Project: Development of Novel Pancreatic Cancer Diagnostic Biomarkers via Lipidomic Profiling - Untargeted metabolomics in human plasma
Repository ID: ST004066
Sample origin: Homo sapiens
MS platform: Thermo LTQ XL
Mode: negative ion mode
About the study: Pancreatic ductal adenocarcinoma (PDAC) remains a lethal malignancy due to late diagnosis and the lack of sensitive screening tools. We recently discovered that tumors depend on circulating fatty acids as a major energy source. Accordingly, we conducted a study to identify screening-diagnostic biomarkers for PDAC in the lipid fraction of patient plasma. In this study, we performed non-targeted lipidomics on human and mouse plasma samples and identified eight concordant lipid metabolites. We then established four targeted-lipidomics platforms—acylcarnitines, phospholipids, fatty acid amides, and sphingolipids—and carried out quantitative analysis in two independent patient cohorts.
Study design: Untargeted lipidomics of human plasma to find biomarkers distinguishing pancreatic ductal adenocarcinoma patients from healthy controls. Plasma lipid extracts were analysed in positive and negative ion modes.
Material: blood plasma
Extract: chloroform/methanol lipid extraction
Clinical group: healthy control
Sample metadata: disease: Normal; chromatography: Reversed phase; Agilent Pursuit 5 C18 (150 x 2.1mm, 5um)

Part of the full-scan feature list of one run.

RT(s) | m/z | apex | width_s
341 | 145.8 | 3.0e4 | 7
344 | 187.1 | 3.0e4 | 6
344 | 861.5 | 2.5e4 | 8
344 | 193.0 | 2.1e4 | 4
345 | 91.0 | 3.7e4 | 11
348 | 637.4 | 3.0e4 | 3
352 | 169.0 | 3.9e4 | 89
353 | 686.5 | 2.9e4 | 4
356 | 257.2 | 2.0e4 | 23
356 | 243.2 | 1.9e4 | 26
357 | 201.1 | 3.2e4 | 30
357 | 215.2 | 2.2e4 | 35
357 | 131.1 | 2.1e4 | 29
357 | 271.2 | 1.8e4 | 10
357 | 285.2 | 1.4e4 | 7
357 | 187.1 | 4.2e4 | 26
357 | 159.1 | 3.2e4 | 60
358 | 229.2 | 3.0e4 | 30
360 | 145.1 | 3.5e4 | 61
360 | 138.0 | 2.5e4 | 69
361 | 446.4 | 2.1e4 | 5
367 | 729.6 | 4.5e4 | 7
369 | 181.0 | 1.3e5 | 58
369 | 103.0 | 6.5e4 | 15
369 | 91.0 | 3.2e4 | 22
369 | 130.0 | 2.5e4 | 16
370 | 709.6 | 2.2e4 | 5
370 | 344.0 | 1.5e4 | 7
372 | 787.5 | 1.4e4 | 3
373 | 719.5 | 1.6e5 | 7
376 | 653.6 | 5.9e4 | 7
376 | 643.6 | 2.0e4 | 3
377 | 130.0 | 1.7e4 | 6
381 | 745.5 | 1.4e5 | 7
381 | 813.5 | 1.4e4 | 4
385 | 554.5 | 2.8e4 | 4
387 | 249.0 | 1.1e5 | 46
387 | 316.9 | 4.3e4 | 18
387 | 238.9 | 2.3e4 | 20
387 | 131.1 | 1.8e4 | 30
387 | 170.9 | 1.5e4 | 15
387 | 293.2 | 1.3e4 | 6
388 | 157.0 | 2.6e4 | 23
388 | 130.0 | 2.1e4 | 14
389 | 243.2 | 1.3e4 | 4
389 | 215.2 | 1.5e4 | 9
395 | 733.5 | 6.2e4 | 7
395 | 774.5 | 2.0e4 | 7
400 | 800.5 | 2.6e4 | 5
403 | 111.0 | 1.7e4 | 10
403 | 155.0 | 3.8e4 | 44
404 | 103.0 | 2.5e4 | 4
405 | 129.0 | 2.5e4 | 9
406 | 824.5 | 1.3e5 | 9
409 | 239.0 | 1.5e4 | 16
409 | 157.0 | 1.6e4 | 3
410 | 316.9 | 1.6e4 | 8
411 | 800.5 | 2.1e4 | 8
415 | 815.5 | 1.0e4 | 5
418 | 747.6 | 3.1e5 | 7
418 | 737.5 | 8.4e3 | 5
420 | 145.7 | 9.6e3 | 11
420 | 239.1 | 1.0e4 | 20
423 | 850.6 | 9.4e4 | 8
427 | 103.0 | 4.5e4 | 28
427 | 773.6 | 1.7e4 | 6
428 | 776.5 | 4.1e4 | 6
431 | 826.6 | 1.3e5 | 8
431 | 582.5 | 1.8e4 | 7
431 | 233.2 | 1.3e4 | 45
439 | 852.6 | 1.6e4 | 11
440 | 802.6 | 1.9e5 | 13
440 | 115.1 | 1.2e4 | 20
440 | 145.7 | 9.7e3 | 10
441 | 129.0 | 3.2e4 | 41
446 | 111.0 | 2.1e4 | 35
450 | 239.1 | 1.2e4 | 13
451 | 250.1 | 6.5e4 | 39
451 | 249.0 | 2.3e4 | 10
451 | 201.1 | 1.3e4 | 5
452 | 138.0 | 1.4e4 | 13
456 | 852.6 | 3.4e4 | 7
457 | 828.6 | 8.4e4 | 13
457 | 103.0 | 3.4e4 | 8
460 | 187.1 | 1.7e4 | 17
461 | 495.3 | 6.3e4 | 10
461 | 722.5 | 5.7e4 | 5
461 | 469.3 | 4.8e4 | 10
461 | 229.2 | 1.5e4 | 4
461 | 201.1 | 1.4e4 | 4
462 | 141.0 | 2.0e4 | 9
463 | 409.4 | 1.8e4 | 4
465 | 113.0 | 2.1e6 | 5
465 | 748.5 | 8.4e4 | 8
466 | 381.4 | 1.9e4 | 9
466 | 395.4 | 1.7e4 | 8
466 | 127.0 | 3.9e4 | 12
467 | 181.0 | 8.2e4 | 8
467 | 130.0 | 7.5e4 | 6
467 | 157.0 | 5.6e4 | 9
